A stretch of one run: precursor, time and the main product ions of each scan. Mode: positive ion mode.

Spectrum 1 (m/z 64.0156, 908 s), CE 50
40.1919 75
40.3117 76
41.1100 83
41.4466 82
43.0516 76
43.3873 84
43.4791 79
44.5585 80
44.7885 81
44.8221 80
46.8305 79
47.0003 88
47.7005 78
49.9098 71
53.7753 76
53.8696 100
54.0102 81
55.9025 85
57.9994 96
61.6467 91

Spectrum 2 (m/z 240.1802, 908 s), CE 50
62.2699 53
122.3329 61
140.4663 54
141.1421 64
201.3403 60
228.4175 100

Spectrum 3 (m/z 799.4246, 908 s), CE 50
799.0538 84
1008.1287 78
1018.5563 76
1981.5140 100
3540.3118 85

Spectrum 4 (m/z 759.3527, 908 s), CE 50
1017.8871 74
1307.8082 73
1436.1581 73
4078.4736 96
5259.6641 100

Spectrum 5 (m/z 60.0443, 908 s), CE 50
40.4266 1
42.0337 3
43.0178 39
47.9368 1
60.0443 100

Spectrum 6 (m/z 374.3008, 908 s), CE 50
62.8376 88
73.2867 98
101.7970 90
129.2042 100
192.8089 86

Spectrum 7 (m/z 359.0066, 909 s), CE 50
98.0834 35
132.0654 94
143.0821 45
160.0607 100
201.0876 52
247.0928 65
257.0679 37
298.9862 65
313.0013 52
359.0071 87

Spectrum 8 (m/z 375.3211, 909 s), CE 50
92.6406 90
111.1868 96
135.1816 95
262.6870 100

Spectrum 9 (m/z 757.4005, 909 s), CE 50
84.0807 70
87.9168 32
110.0711 100
120.0810 35
143.0373 34
235.1869 38
468.7149 36

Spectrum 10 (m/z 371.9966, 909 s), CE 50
74.6235 95
89.9368 92
90.2880 100
110.8186 93
174.8311 96
252.9890 91
332.5951 100

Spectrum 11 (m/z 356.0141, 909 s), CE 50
52.8683 91
55.6072 95
68.1975 90
99.0658 90
109.9817 91
123.9354 100
138.2462 97
190.4499 94
208.4030 100

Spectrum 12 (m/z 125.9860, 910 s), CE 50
42.0778 24
42.0872 27
57.4830 26
68.8771 24
72.2882 27
84.9596 61
85.1512 26
108.0445 100

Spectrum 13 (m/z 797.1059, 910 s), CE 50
797.2267 95
1464.6829 83
3226.4668 100
5355.2925 92

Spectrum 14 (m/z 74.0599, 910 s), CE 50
46.0651 100
74.0602 8

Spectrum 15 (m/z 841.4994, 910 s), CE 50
1202.4501 86
5158.7578 100

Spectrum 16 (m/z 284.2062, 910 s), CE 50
81.7703 95
87.5034 100
172.9180 88
248.3304 87

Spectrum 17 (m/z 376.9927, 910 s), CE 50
60.6516 53
68.3442 47
76.8647 58
96.2003 43
101.7131 56
116.0309 45
175.6405 46
245.4483 62
286.9989 100

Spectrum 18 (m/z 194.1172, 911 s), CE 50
58.0653 20
107.0495 23
135.0439 100
194.1168 51

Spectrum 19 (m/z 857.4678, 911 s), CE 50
4800.9180 95
5637.3315 100

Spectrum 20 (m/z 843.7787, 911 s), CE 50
433.6178 100
474.6286 87
486.2106 77
510.4931 91
511.6214 77
520.2150 80
624.1198 93
664.7906 89
664.9208 78
739.4225 81
810.3944 90
840.3746 78

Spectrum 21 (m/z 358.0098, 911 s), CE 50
50.9220 38
112.0812 44
132.0655 100
201.0863 56
295.2570 41
297.9879 59
312.0056 77
358.0108 73

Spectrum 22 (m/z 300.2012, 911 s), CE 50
67.5469 65
72.6298 73
75.4423 87
94.8867 100
236.3131 68
250.8228 71

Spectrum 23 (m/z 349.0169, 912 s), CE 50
84.1151 57
137.0452 95
187.0024 71
215.7579 54
233.0433 100
242.2359 54
261.0375 70
305.0282 91
349.0174 59

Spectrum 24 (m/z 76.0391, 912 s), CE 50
44.6007 43
45.6410 44
56.7674 45
56.8320 49
66.4238 47
76.0396 100

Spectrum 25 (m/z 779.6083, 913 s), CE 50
481.6272 100
598.7143 92

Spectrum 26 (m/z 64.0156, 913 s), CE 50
55.1979 98
55.6331 100
57.8975 98

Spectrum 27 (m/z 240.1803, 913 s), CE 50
68.5088 100
221.1640 81
228.4369 99

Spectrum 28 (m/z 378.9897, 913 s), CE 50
61.0335 50
82.8683 47
281.1273 47
288.9963 100
332.9845 68

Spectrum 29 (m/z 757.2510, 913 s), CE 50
84.0807 80
86.0964 97
110.0717 100
120.0812 34
126.9620 33
455.3905 38

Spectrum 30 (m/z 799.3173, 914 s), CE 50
481.9147 100
616.0150 82

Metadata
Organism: Homo sapiens (uninfected)
MS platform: Thermo Orbitrap Exploris 240
Treatment: vehicle (DMSO)
Health: uninfected
Material: red blood cells
Time: 8 h
Run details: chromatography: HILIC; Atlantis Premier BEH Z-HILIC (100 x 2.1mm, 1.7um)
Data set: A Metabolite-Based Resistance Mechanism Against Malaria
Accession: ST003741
